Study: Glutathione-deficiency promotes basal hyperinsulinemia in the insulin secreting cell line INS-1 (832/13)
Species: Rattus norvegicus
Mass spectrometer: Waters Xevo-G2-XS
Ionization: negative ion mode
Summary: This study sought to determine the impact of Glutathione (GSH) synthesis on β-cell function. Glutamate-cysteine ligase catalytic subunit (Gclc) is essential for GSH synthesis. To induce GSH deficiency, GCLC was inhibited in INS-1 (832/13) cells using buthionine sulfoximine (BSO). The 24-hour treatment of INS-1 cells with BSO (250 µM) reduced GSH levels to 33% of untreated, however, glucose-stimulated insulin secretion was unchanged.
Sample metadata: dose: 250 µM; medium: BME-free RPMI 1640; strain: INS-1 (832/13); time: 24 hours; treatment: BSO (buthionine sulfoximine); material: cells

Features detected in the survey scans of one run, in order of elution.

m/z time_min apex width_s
172.957 7.13 1.6e4 2
132.029 7.13 1.5e4 2
239.017 7.13 1.3e4 2
487.099 7.13 1.1e4 3
440.132 7.13 6.9e3 2
563.123 7.13 6.7e3 2
477.190 7.13 6.4e3 1
833.751 7.13 6.3e3 3
186.039 7.13 6.1e3 2
196.993 7.13 6.1e3 5
416.029 7.13 5.1e3 2
308.097 7.14 4.1e4 2
343.998 7.14 2.8e4 2
133.013 7.14 1.5e4 3
146.044 7.14 8.8e3 2
302.070 7.14 8.7e3 2
395.129 7.14 8.3e3 2
496.178 7.14 8.1e3 1
538.154 7.14 7.5e3 2
115.002 7.14 6.0e3 2
314.056 7.14 5.2e3 2
204.051 7.14 5.1e3 2
154.027 7.14 2.3e4 3
300.047 7.14 1.8e4 2
273.073 7.14 8.7e3 3
247.093 7.14 8.2e3 3
291.393 7.14 7.2e3 1
329.029 7.14 7.2e3 12
386.062 7.14 6.4e3 1
328.021 7.14 5.9e3 3
388.050 7.14 5.2e3 3
435.126 7.14 5.2e3 3
460.086 7.14 5.0e3 3
389.049 7.15 5.9e4 2
604.059 7.15 4.6e4 1
619.069 7.15 2.4e4 1
622.071 7.15 8.6e3 2
462.958 7.15 4.9e3 1
98.955 7.15 1.0e4 9
299.650 7.16 8.0e3 3
